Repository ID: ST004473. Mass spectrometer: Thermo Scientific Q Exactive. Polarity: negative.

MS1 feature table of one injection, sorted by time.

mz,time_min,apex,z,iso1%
128.045,7.28,6.9e4,-,-
115.070,7.31,1.9e5,-,-
121.944,7.31,1.3e5,-,-
248.973,7.31,8.3e4,-,-
261.067,7.31,7.6e4,-,-
286.912,7.31,4.7e4,-,-
389.291,7.33,1.9e5,-,-
235.072,7.33,1.5e5,-,-
79.939,7.33,7.8e4,-,-
144.111,7.33,6.8e4,-,-
74.024,7.36,2.4e5,-,-
306.058,7.36,2.3e5,1,10
152.035,7.36,8.6e4,-,-
110.025,7.36,5.7e4,-,-
303.083,7.36,5.3e4,-,-
321.103,7.36,5.1e4,-,-
89.035,7.36,4.6e4,-,-
119.947,7.38,4.0e5,-,-
112.052,7.38,3.5e5,-,-
111.020,7.38,1.6e5,-,-
156.001,7.38,1.1e5,-,-
250.835,7.38,5.4e4,-,-
132.920,7.38,3.8e4,-,-
98.061,7.40,2.0e5,-,-
141.070,7.40,1.1e5,-,-
176.983,7.40,1.0e5,-,-
95.010,7.40,5.4e4,-,-
140.964,7.43,8.1e4,-,-
145.050,7.43,6.5e4,-,-
258.848,7.43,5.0e4,-,-
246.056,7.45,3.1e5,-,-
302.066,7.45,1.5e5,-,-
326.111,7.45,1.1e5,-,-
198.892,7.45,1.1e5,-,-
256.851,7.45,5.7e4,-,-
304.063,7.45,4.7e4,-,-
179.038,7.48,4.0e5,-,-
76.970,7.53,3.2e5,-,-
113.055,7.53,8.4e4,-,-
140.963,7.55,1.2e5,-,-
96.977,7.55,1.2e5,-,-
238.885,7.55,7.0e4,-,-
200.889,7.55,6.6e4,-,-
240.882,7.55,4.5e4,-,-
176.984,7.57,1.2e5,-,-
94.951,7.57,5.2e4,-,-
232.979,7.57,4.4e4,-,-
165.050,7.57,3.9e4,-,-
176.002,7.62,1.0e5,-,-
156.998,7.62,7.9e4,-,-
82.030,7.62,6.8e4,-,-
95.010,7.62,4.8e4,-,-
304.857,7.62,4.3e4,-,-
85.999,7.70,1.5e5,-,-
97.004,7.70,1.0e5,-,-
214.995,7.70,6.7e4,-,-
180.926,7.72,1.3e5,-,-
114.031,7.72,9.5e4,-,-
185.043,7.74,1.1e5,-,-
255.089,7.74,6.5e4,-,-
313.098,7.79,7.4e4,-,-
145.050,7.79,7.0e4,-,-
196.073,7.79,6.0e4,-,-
196.994,7.82,8.9e4,-,-
151.061,7.82,5.4e4,-,-
176.984,7.84,1.3e5,-,-
246.898,7.84,9.6e4,-,-
134.973,7.84,4.3e4,-,-
359.152,7.87,7.7e4,1,21
307.112,7.89,8.3e4,-,-
156.965,7.89,7.0e4,-,-
286.891,7.89,6.0e4,-,-
205.098,7.91,3.2e5,1,12
141.070,7.91,1.1e5,-,-
235.072,7.91,7.4e4,-,-
140.963,7.94,1.3e5,-,-
281.108,7.96,6.0e4,-,-
262.929,7.96,5.0e4,-,-
182.923,7.96,4.5e4,-,-
210.041,7.99,3.9e4,-,-
145.971,7.99,3.9e4,-,-
163.082,8.04,5.0e4,-,-
176.984,8.06,1.2e5,-,-
101.981,8.06,6.2e4,-,-
95.010,8.06,4.4e4,-,-
100.986,8.09,4.3e4,-,-
222.937,8.13,8.1e4,-,-
142.996,8.13,5.4e4,-,-
310.935,8.13,4.1e4,-,-
218.006,8.16,1.1e5,-,-
270.943,8.16,9.6e4,-,-
259.113,8.23,9.7e4,1,17
151.026,8.23,4.1e4,-,-
364.124,8.25,7.2e4,-,-
88.040,8.28,4.1e5,-,-
322.077,8.28,3.0e5,1,7
303.081,8.28,2.7e5,-,-
276.062,8.28,2.7e5,-,-
240.085,8.28,2.3e5,-,-
219.101,8.28,1.7e5,-,-
244.100,8.28,1.4e5,-,-
194.046,8.28,1.3e5,-,-
445.200,8.28,9.6e4,-,-
459.196,8.28,9.1e4,-,-
278.059,8.28,8.6e4,-,-
298.044,8.28,8.3e4,-,-
382.110,8.28,7.7e4,-,-
321.081,8.28,7.0e4,-,-
318.029,8.28,6.8e4,-,-
132.045,8.28,5.6e4,-,-
320.026,8.28,5.2e4,-,-
262.067,8.28,5.1e4,-,-
481.178,8.28,4.1e4,-,-
344.070,8.28,4.0e4,-,-
322.088,8.30,1.7e5,-,-
153.103,8.30,8.2e4,-,-
302.060,8.30,4.2e4,-,-
156.991,8.33,4.3e5,-,-
91.030,8.33,5.8e4,-,-
346.050,8.33,5.6e4,-,-
236.992,8.33,4.8e4,-,-
140.964,8.35,1.7e5,-,-
127.001,8.35,1.5e5,-,-
181.073,8.35,1.5e5,-,-
218.205,8.40,1.6e5,-,-
305.018,8.42,5.9e4,-,-
280.957,8.42,4.2e4,-,-
336.136,8.45,7.7e4,-,-
204.971,8.47,2.0e5,-,-
246.981,8.47,1.2e5,-,-
176.984,8.47,8.3e4,-,-
123.989,8.47,7.0e4,-,-
139.015,8.47,6.7e4,-,-
334.896,8.47,4.3e4,-,-
159.015,8.47,4.0e4,-,-
228.932,8.49,1.4e5,-,-
143.991,8.49,1.1e5,-,-
256.996,8.49,7.1e4,-,-
294.904,8.49,5.7e4,-,-
322.968,8.49,3.8e4,-,-
152.996,8.52,3.4e5,-,-
286.974,8.52,5.2e4,-,-
162.960,8.54,1.8e5,-,-
188.939,8.54,8.9e4,-,-
240.964,8.54,4.9e4,-,-
141.070,8.59,1.7e5,-,-
225.064,8.62,2.8e5,-,-
307.068,8.62,1.1e5,-,-
160.062,8.62,1.1e5,-,-
197.020,8.62,5.2e4,-,-
331.029,8.62,5.0e4,-,-
72.009,8.64,1.1e5,-,-
172.142,8.64,6.6e4,-,-
100.004,8.64,5.8e4,-,-
285.086,8.66,4.1e5,1,16
142.066,8.66,3.6e5,-,-
261.041,8.66,1.6e5,-,-
164.094,8.66,1.5e5,-,-
164.047,8.66,1.2e5,-,-
484.102,8.66,8.3e4,-,-
218.093,8.66,8.0e4,-,-
299.070,8.66,6.5e4,-,-
159.093,8.66,6.3e4,-,-
147.031,8.66,6.2e4,-,-
263.038,8.66,5.4e4,-,-
407.172,8.66,5.2e4,-,-
180.067,8.66,5.1e4,-,-
283.023,8.66,4.9e4,-,-
200.174,8.66,4.6e4,-,-
322.061,8.69,3.2e5,-,-
118.066,8.69,3.1e5,1,10
390.144,8.69,3.0e5,1,23
74.024,8.69,2.0e5,-,-
368.162,8.69,1.8e5,1,22
306.083,8.69,1.6e5,-,-
204.079,8.69,1.4e5,-,-
224.027,8.69,1.0e5,-,-
328.078,8.69,1.0e5,-,-
429.154,8.69,1.0e5,-,-
238.040,8.69,9.8e4,-,-
412.125,8.69,9.0e4,-,-
278.000,8.69,6.5e4,-,-
344.026,8.69,6.4e4,-,-
130.066,8.69,6.1e4,-,-
158.939,8.69,6.1e4,-,-
538.193,8.69,5.9e4,-,-
379.045,8.69,5.7e4,-,-
156.005,8.69,5.4e4,-,-
213.015,8.69,4.3e4,-,-
388.086,8.69,3.7e4,-,-
132.868,8.71,4.2e5,-,-
329.151,8.71,3.9e5,1,18
222.030,8.71,3.0e5,-,-
248.054,8.71,2.2e5,-,-
171.103,8.71,2.2e5,1,15
253.033,8.71,1.8e5,-,-
140.963,8.71,1.7e5,-,-
72.009,8.71,1.7e5,-,-
280.012,8.71,1.6e5,-,-
550.149,8.71,1.0e5,1,35
391.125,8.71,9.8e4,-,-
385.070,8.71,9.8e4,-,-
115.007,8.71,8.4e4,-,-
341.031,8.71,8.3e4,-,-
136.862,8.71,7.9e4,-,-
141.092,8.71,7.0e4,-,-
183.102,8.71,7.0e4,-,-
200.048,8.71,7.0e4,-,-
433.135,8.71,6.4e4,-,-
338.037,8.71,6.1e4,-,-
157.077,8.71,6.0e4,-,-
180.030,8.71,4.1e4,-,-
119.050,8.73,3.5e5,1,9
260.059,8.73,3.3e5,1,10
134.865,8.73,2.7e5,-,-
125.899,8.73,1.9e5,-,-
134.866,8.73,1.7e5,-,-
262.049,8.73,1.2e5,-,-
146.061,8.73,1.0e5,-,-
114.936,8.73,7.3e4,-,-
385.108,8.73,6.8e4,-,-
219.077,8.73,6.4e4,-,-
449.084,8.73,5.4e4,-,-
98.949,8.73,5.2e4,-,-
78.919,8.73,5.0e4,-,-
117.035,8.73,5.0e4,-,-
239.059,8.73,4.9e4,-,-
189.077,8.73,4.7e4,-,-
367.106,8.73,4.4e4,-,-
387.066,8.73,4.3e4,-,-
418.326,8.73,3.8e4,-,-
226.068,8.73,3.7e4,-,-
249.049,8.76,3.3e5,-,-
125.900,8.76,3.0e5,-,-
146.046,8.76,2.5e5,-,-
165.142,8.76,1.9e5,-,-
135.971,8.76,1.5e5,-,-
130.060,8.76,1.4e5,-,-
280.050,8.76,1.3e5,-,-
136.863,8.76,1.3e5,-,-
127.897,8.76,1.2e5,-,-
147.102,8.76,8.7e4,-,-
145.050,8.76,8.3e4,-,-
302.106,8.76,8.1e4,-,-
232.069,8.76,7.8e4,-,-
288.060,8.76,7.2e4,-,-
457.097,8.76,6.2e4,-,-
427.118,8.76,5.4e4,-,-
125.036,8.76,4.8e4,-,-
160.936,8.76,4.8e4,-,-
327.995,8.76,4.8e4,-,-
166.062,8.76,4.7e4,-,-
141.056,8.76,4.5e4,-,-
112.052,8.78,3.1e5,-,-
112.986,8.78,2.7e5,-,-
117.075,8.78,1.0e5,-,-
102.020,8.78,9.3e4,-,-
282.008,8.78,5.9e4,-,-
323.064,8.78,4.9e4,-,-
411.141,8.78,3.9e4,-,-
104.043,8.78,3.8e4,-,-
286.067,8.80,2.0e5,-,-
148.952,8.80,6.4e4,-,-
126.905,8.83,4.3e5,-,-
122.033,8.83,2.2e5,-,-
130.051,8.83,1.9e5,-,-
189.070,8.83,1.1e5,-,-
202.029,8.83,9.6e4,-,-
233.057,8.83,8.6e4,-,-
213.186,8.83,7.1e4,-,-
151.061,8.83,6.0e4,-,-
202.991,8.83,5.3e4,-,-
165.056,8.83,4.4e4,-,-
217.105,8.83,4.1e4,-,-
233.064,8.83,3.9e4,-,-
72.009,8.85,1.2e5,-,-
169.087,8.85,1.1e5,-,-
165.008,8.85,1.0e5,-,-
93.046,8.85,6.4e4,-,-
146.989,8.85,4.5e4,-,-
105.979,8.85,4.4e4,-,-
89.051,8.85,3.8e4,-,-
310.028,8.87,9.6e4,-,-
362.053,8.87,5.4e4,-,-
88.997,8.87,3.9e4,-,-
137.036,8.90,1.5e5,-,-
186.104,8.90,6.8e4,-,-
260.083,8.90,6.8e4,-,-
352.039,8.90,6.5e4,-,-
299.006,8.90,6.3e4,-,-
376.000,8.94,5.1e4,-,-
216.900,8.94,3.9e4,-,-
228.932,8.97,9.0e4,-,-
256.996,8.97,7.1e4,-,-
123.989,8.97,6.6e4,-,-
145.050,8.97,5.6e4,-,-
159.015,8.97,4.3e4,-,-
283.028,8.97,3.8e4,-,-
183.005,8.99,8.4e4,-,-
188.939,8.99,7.6e4,-,-
294.904,8.99,3.7e4,-,-
164.005,9.02,3.5e5,-,-
112.052,9.02,3.0e5,-,-
114.020,9.02,9.2e4,-,-
270.942,9.02,6.8e4,-,-
302.099,9.02,3.7e4,-,-
242.078,9.04,2.9e5,1,17
130.069,9.04,2.3e5,-,-
173.957,9.04,4.5e4,-,-
124.040,9.04,4.5e4,-,-
227.202,9.06,2.4e5,-,-
317.148,9.06,1.7e5,-,-
411.107,9.06,9.6e4,-,-
250.145,9.06,5.8e4,-,-
149.061,9.06,5.0e4,-,-
295.166,9.06,4.7e4,-,-
213.150,9.06,3.9e4,-,-
110.036,9.06,3.7e4,-,-
246.066,9.09,2.9e5,-,-
293.176,9.09,1.3e5,-,-
294.094,9.09,1.2e5,-,-
138.987,9.09,1.0e5,-,-
318.055,9.09,8.9e4,-,-
307.047,9.09,8.1e4,-,-
113.036,9.09,6.3e4,-,-
190.051,9.09,5.7e4,-,-
190.108,9.09,5.2e4,-,-
234.981,9.09,5.0e4,-,-
80.917,9.09,4.7e4,-,-
272.099,9.11,2.9e5,-,-
357.109,9.11,2.9e5,1,21
215.065,9.11,2.3e5,-,-
317.102,9.11,2.2e5,-,-
246.028,9.11,1.9e5,-,-
448.196,9.11,1.9e5,-,-
284.268,9.11,1.7e5,-,-
359.150,9.11,1.4e5,-,-
268.122,9.11,1.4e5,-,-
323.156,9.11,1.3e5,-,-
417.322,9.11,1.2e5,-,-
343.173,9.11,1.2e5,-,-
317.139,9.11,1.0e5,-,-
121.014,9.11,9.6e4,-,-
126.020,9.11,9.5e4,-,-
199.055,9.11,9.3e4,-,-
339.200,9.11,6.1e4,-,-
297.153,9.11,5.9e4,-,-
381.116,9.11,5.8e4,-,-
155.071,9.11,5.2e4,-,-
117.003,9.11,4.9e4,-,-
256.236,9.13,3.2e5,-,-
188.046,9.13,3.0e5,-,-
214.070,9.13,2.8e5,-,-
281.249,9.13,2.6e5,1,27
252.083,9.13,2.0e5,-,-
228.064,9.13,2.0e5,-,-
204.055,9.13,1.8e5,-,-
253.217,9.13,1.6e5,-,-
120.016,9.13,1.4e5,-,-
319.097,9.13,1.1e5,-,-
299.138,9.13,9.7e4,-,-
190.043,9.13,9.6e4,-,-
389.128,9.13,7.4e4,-,-
207.077,9.13,7.1e4,-,-
370.080,9.13,6.3e4,-,-
199.097,9.13,6.2e4,-,-
250.111,9.13,5.5e4,-,-
310.042,9.13,5.4e4,-,-
421.227,9.13,5.1e4,-,-
113.061,9.16,2.1e5,-,-
85.029,9.16,1.5e5,-,-
265.148,9.16,1.1e5,-,-
89.926,9.16,8.3e4,-,-
365.167,9.16,8.2e4,-,-
279.233,9.16,7.5e4,-,-
450.192,9.16,7.3e4,-,-
161.036,9.16,5.9e4,-,-
294.010,9.16,5.5e4,-,-
190.108,9.16,5.3e4,-,-
112.052,9.18,3.0e5,-,-
248.023,9.18,8.4e4,-,-
274.096,9.18,5.1e4,-,-
114.936,9.18,4.6e4,-,-
248.057,9.18,4.4e4,-,-
131.138,9.20,3.3e5,-,-
265.075,9.20,1.7e5,-,-
276.044,9.20,1.3e5,-,-
150.002,9.20,8.9e4,-,-
90.933,9.20,4.2e4,-,-
115.921,9.20,3.7e4,-,-
241.217,9.23,1.6e5,1,11
243.062,9.23,9.1e4,-,-
215.129,9.23,4.8e4,-,-
121.072,9.23,4.7e4,-,-
228.205,9.23,4.6e4,-,-
141.056,9.23,4.1e4,-,-
125.036,9.23,4.1e4,-,-
95.010,9.23,4.0e4,-,-
145.041,9.23,4.0e4,-,-
332.145,9.25,3.3e5,1,9
